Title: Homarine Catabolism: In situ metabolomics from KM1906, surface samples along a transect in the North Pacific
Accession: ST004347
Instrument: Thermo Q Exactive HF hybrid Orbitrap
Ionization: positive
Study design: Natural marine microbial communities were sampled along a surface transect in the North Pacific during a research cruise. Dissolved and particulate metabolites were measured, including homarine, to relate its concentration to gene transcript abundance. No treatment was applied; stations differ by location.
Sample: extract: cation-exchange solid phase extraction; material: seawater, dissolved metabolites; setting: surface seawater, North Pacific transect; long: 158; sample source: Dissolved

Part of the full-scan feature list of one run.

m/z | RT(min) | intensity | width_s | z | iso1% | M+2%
207.018 | 0.43 | 3.1e4 | 39 | - | - | -
208.181 | 0.43 | 1.5e4 | 10 | - | - | -
288.113 | 0.45 | 6.1e4 | 82 | - | - | -
428.276 | 0.45 | 2.6e4 | 22 | - | - | -
183.030 | 0.45 | 2.5e4 | 76 | - | - | -
709.516 | 0.45 | 2.2e4 | 75 | - | - | -
227.616 | 0.45 | 2.1e4 | 19 | - | - | -
359.205 | 0.45 | 1.6e4 | 57 | - | - | -
318.301 | 0.47 | 1.9e4 | 37 | - | - | -
105.070 | 0.47 | 1.7e4 | 22 | - | - | -
117.091 | 0.47 | 1.5e4 | 15 | - | - | -
186.953 | 0.50 | 2.1e4 | 46 | - | - | -
182.022 | 0.50 | 2.0e4 | 11 | - | - | -
111.045 | 0.50 | 1.5e4 | 12 | - | - | -
166.050 | 0.51 | 1.6e4 | 41 | - | - | -
275.278 | 0.53 | 1.7e4 | 16 | - | - | -
408.369 | 0.54 | 1.9e4 | 16 | - | - | -
306.181 | 0.54 | 1.7e4 | 60 | - | - | -
147.081 | 0.54 | 1.7e4 | 18 | - | - | -
133.064 | 0.56 | 1.8e4 | 30 | - | - | -
215.164 | 0.56 | 1.7e4 | 32 | - | - | -
172.133 | 0.56 | 1.5e4 | 13 | - | - | -
126.075 | 0.58 | 1.6e4 | 19 | - | - | -
80.949 | 0.61 | 1.8e4 | 38 | - | - | -
234.207 | 0.61 | 1.7e4 | 12 | - | - | -
264.160 | 0.61 | 1.6e4 | 13 | - | - | -
166.975 | 0.63 | 2.1e4 | 72 | - | - | -
227.613 | 0.64 | 2.1e4 | 7 | - | - | -
212.033 | 0.66 | 3.6e4 | 31 | - | - | -
104.108 | 0.66 | 2.1e4 | 69 | - | - | -
188.027 | 0.66 | 1.7e4 | 17 | - | - | -
314.148 | 0.67 | 2.5e4 | 70 | - | - | -
162.985 | 0.69 | 1.6e4 | 14 | - | - | -
120.056 | 0.71 | 1.9e4 | 9 | - | - | -
213.160 | 0.71 | 1.6e4 | 24 | - | - | -
146.980 | 0.72 | 5.9e4 | 41 | - | - | -
60.058 | 0.72 | 2.0e4 | 11 | - | - | -
334.311 | 0.72 | 1.7e4 | 29 | - | - | -
216.067 | 0.74 | 1.5e4 | 10 | - | - | -
113.060 | 0.75 | 1.6e4 | 25 | - | - | -
427.141 | 0.75 | 1.6e4 | 30 | - | - | -
243.055 | 0.77 | 3.9e4 | 76 | - | - | -
184.038 | 0.77 | 3.3e4 | 76 | - | - | -
256.059 | 0.77 | 3.1e4 | 63 | - | - | -
171.186 | 0.77 | 1.8e4 | 47 | - | - | -
533.281 | 0.77 | 1.7e4 | 15 | - | - | -
126.066 | 0.77 | 1.6e4 | 21 | - | - | -
189.149 | 0.77 | 1.6e4 | 33 | - | - | -
139.076 | 0.77 | 1.6e4 | 44 | - | - | -
171.102 | 0.77 | 1.5e4 | 9 | - | - | -
288.290 | 0.78 | 3.3e4 | 18 | - | - | -
158.097 | 0.78 | 2.4e4 | 9 | - | - | -
338.056 | 0.78 | 2.2e4 | 80 | - | - | -
150.128 | 0.78 | 1.9e4 | 51 | - | - | -
112.112 | 0.78 | 1.7e4 | 19 | - | - | -
160.023 | 0.78 | 1.5e4 | 18 | - | - | -
172.097 | 0.80 | 2.0e4 | 75 | - | - | -
153.128 | 0.80 | 1.7e4 | 6 | - | - | -
139.050 | 0.80 | 1.7e4 | 5 | - | - | -
257.071 | 0.80 | 1.5e4 | 34 | - | - | -
91.030 | 0.84 | 8.1e4 | 123 | - | - | -
318.028 | 0.84 | 3.0e4 | 84 | - | - | -
234.071 | 0.84 | 1.5e4 | 8 | - | - | -
141.114 | 0.86 | 7.0e4 | 13 | - | - | -
330.264 | 0.88 | 1.7e4 | 15 | - | - | -
362.024 | 0.88 | 1.6e4 | 19 | - | - | -
432.239 | 0.88 | 1.5e4 | 8 | - | - | -
268.155 | 0.88 | 1.5e4 | 7 | - | - | -
226.211 | 0.89 | 1.7e4 | 9 | - | - | -
141.114 | 0.91 | 7.0e4 | 9 | - | - | -
399.395 | 0.91 | 1.6e4 | 17 | - | - | -
216.096 | 0.92 | 2.7e4 | 7 | - | - | -
382.877 | 0.92 | 2.2e4 | 78 | - | - | -
191.111 | 0.92 | 2.1e4 | 59 | - | - | -
270.038 | 0.94 | 1.7e4 | 10 | - | - | -
126.092 | 1.00 | 1.6e4 | 45 | - | - | -
278.903 | 1.02 | 2.4e4 | 47 | - | - | -
322.910 | 1.03 | 2.6e4 | 25 | - | - | -
227.603 | 1.03 | 1.8e4 | 22 | - | - | -
552.872 | 1.03 | 1.8e4 | 33 | - | - | -
287.121 | 1.03 | 1.7e4 | 38 | - | - | -
188.027 | 1.03 | 1.7e4 | 36 | - | - | -
141.984 | 1.03 | 1.6e4 | 40 | - | - | -
394.353 | 1.07 | 1.7e4 | 25 | - | - | -
533.280 | 1.07 | 1.7e4 | 32 | - | - | -
258.086 | 1.07 | 1.6e4 | 47 | - | - | -
126.075 | 1.08 | 1.7e4 | 51 | - | - | -
189.149 | 1.08 | 1.7e4 | 28 | - | - | -
371.327 | 1.10 | 1.6e4 | 72 | - | - | -
230.175 | 1.10 | 1.5e4 | 21 | - | - | -
151.097 | 1.12 | 2.1e4 | 78 | - | - | -
213.114 | 1.12 | 1.8e4 | 10 | - | - | -
526.432 | 1.13 | 1.7e4 | 10 | - | - | -
275.278 | 1.13 | 1.6e4 | 16 | - | - | -
420.333 | 1.13 | 1.5e4 | 10 | - | - | -
141.113 | 1.15 | 6.3e4 | 4 | - | - | -
181.015 | 1.15 | 2.0e4 | 32 | - | - | -
240.919 | 1.15 | 2.0e4 | 62 | - | - | -
381.384 | 1.15 | 1.8e4 | 22 | - | - | -
216.096 | 1.16 | 2.0e4 | 7 | - | - | -
